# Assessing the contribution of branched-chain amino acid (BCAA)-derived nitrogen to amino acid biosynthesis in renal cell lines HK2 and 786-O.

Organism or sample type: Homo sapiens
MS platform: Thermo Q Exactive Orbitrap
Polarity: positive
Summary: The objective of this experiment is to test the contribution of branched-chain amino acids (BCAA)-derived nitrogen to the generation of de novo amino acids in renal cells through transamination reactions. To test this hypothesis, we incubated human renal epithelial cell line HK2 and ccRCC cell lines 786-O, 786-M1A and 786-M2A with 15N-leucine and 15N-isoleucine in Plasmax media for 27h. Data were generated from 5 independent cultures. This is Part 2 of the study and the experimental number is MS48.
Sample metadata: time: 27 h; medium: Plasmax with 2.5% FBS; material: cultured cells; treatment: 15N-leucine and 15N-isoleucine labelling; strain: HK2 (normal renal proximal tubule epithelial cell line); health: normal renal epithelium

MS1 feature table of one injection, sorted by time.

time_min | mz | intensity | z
11.90 | 212.124 | 1.4e5 | -
11.90 | 143.039 | 9.7e4 | -
11.92 | 232.140 | 4.1e5 | -
11.92 | 357.054 | 3.1e5 | -
11.92 | 132.102 | 1.6e5 | -
11.92 | 379.036 | 1.5e5 | -
11.92 | 125.090 | 1.2e5 | -
11.92 | 496.419 | 1.0e5 | -
11.94 | 147.162 | 2.5e5 | -
11.94 | 127.086 | 1.6e5 | -
11.94 | 200.974 | 1.6e5 | -
11.94 | 232.040 | 1.6e5 | -
11.94 | 198.185 | 1.5e5 | -
11.94 | 240.966 | 1.1e5 | -
11.94 | 236.149 | 1.1e5 | -
11.94 | 452.393 | 1.1e5 | -
11.96 | 391.283 | 6.1e5 | -
11.96 | 310.234 | 3.3e5 | -
11.96 | 178.992 | 2.2e5 | -
11.96 | 424.362 | 2.0e5 | -
11.96 | 468.388 | 1.8e5 | -
11.96 | 413.265 | 1.7e5 | -
11.96 | 408.367 | 1.7e5 | -
11.96 | 185.990 | 1.7e5 | -
11.96 | 237.195 | 1.5e5 | -
11.96 | 304.299 | 1.4e5 | -
11.96 | 316.187 | 1.2e5 | -
11.96 | 350.986 | 1.1e5 | -
11.96 | 104.136 | 1.1e5 | -
11.96 | 512.414 | 1.1e5 | -
11.96 | 364.341 | 1.0e5 | -
11.98 | 261.120 | 1.1e6 | 1
11.98 | 279.685 | 2.1e5 | 2
11.98 | 348.989 | 1.5e5 | -
11.98 | 302.146 | 1.2e5 | -
11.98 | 170.096 | 1.1e5 | -
12.00 | 106.086 | 2.8e5 | -
12.00 | 158.096 | 1.5e5 | -
12.00 | 430.070 | 1.2e5 | -
12.00 | 129.077 | 1.1e5 | -
12.02 | 88.075 | 7.4e5 | -
12.02 | 264.120 | 5.2e5 | -
12.02 | 132.115 | 4.3e5 | -
12.02 | 184.049 | 2.7e5 | -
12.02 | 340.027 | 2.6e5 | -
12.02 | 342.201 | 1.6e5 | -
12.02 | 205.081 | 1.5e5 | -
12.02 | 268.102 | 1.2e5 | -
12.02 | 145.097 | 1.2e5 | -
12.02 | 353.113 | 1.1e5 | -
12.02 | 157.097 | 9.5e4 | -
12.02 | 159.149 | 9.5e4 | -
12.05 | 309.087 | 8.7e5 | -
12.05 | 316.283 | 3.4e5 | -
12.05 | 147.076 | 2.4e5 | -
12.05 | 639.122 | 2.4e5 | -
12.05 | 283.966 | 1.6e5 | -
12.05 | 450.017 | 1.6e5 | -
12.05 | 188.091 | 1.2e5 | -
12.05 | 220.003 | 1.0e5 | -
12.07 | 288.252 | 1.2e6 | -
12.07 | 164.008 | 5.1e5 | -
12.07 | 115.094 | 2.3e5 | -
12.07 | 205.034 | 1.3e5 | -
12.07 | 242.157 | 1.3e5 | -
12.07 | 212.081 | 1.3e5 | -
12.07 | 100.039 | 1.1e5 | -
12.07 | 120.966 | 9.6e4 | -
12.09 | 130.050 | 5.8e5 | -
12.09 | 258.109 | 5.3e5 | -
12.09 | 293.097 | 1.6e5 | -
12.09 | 173.080 | 1.2e5 | -
12.11 | 429.032 | 4.2e5 | -
12.11 | 162.112 | 2.2e5 | -
12.11 | 204.123 | 9.5e4 | -
12.13 | 204.086 | 5.0e5 | -
12.13 | 245.056 | 2.8e5 | -
12.13 | 138.055 | 2.0e5 | -
12.13 | 131.047 | 1.2e5 | -
12.15 | 160.042 | 2.7e5 | -
12.15 | 203.006 | 2.1e5 | -
12.15 | 481.883 | 1.5e5 | -
12.15 | 198.112 | 1.3e5 | -
12.15 | 134.027 | 9.5e4 | -
12.17 | 218.983 | 8.9e5 | -
12.17 | 459.901 | 1.3e5 | -
12.19 | 373.910 | 3.0e5 | -
12.19 | 260.127 | 1.4e5 | -
12.19 | 254.993 | 1.3e5 | -
12.19 | 212.061 | 1.1e5 | -
12.19 | 151.111 | 1.0e5 | -
12.21 | 338.075 | 2.4e5 | -
12.21 | 275.933 | 2.2e5 | -
12.21 | 558.799 | 1.1e5 | -
12.21 | 166.143 | 1.1e5 | -
12.23 | 140.010 | 4.9e5 | -
12.23 | 416.859 | 4.4e5 | -
12.23 | 336.893 | 4.1e5 | -
12.23 | 316.960 | 3.4e5 | -
12.23 | 430.860 | 3.0e5 | -
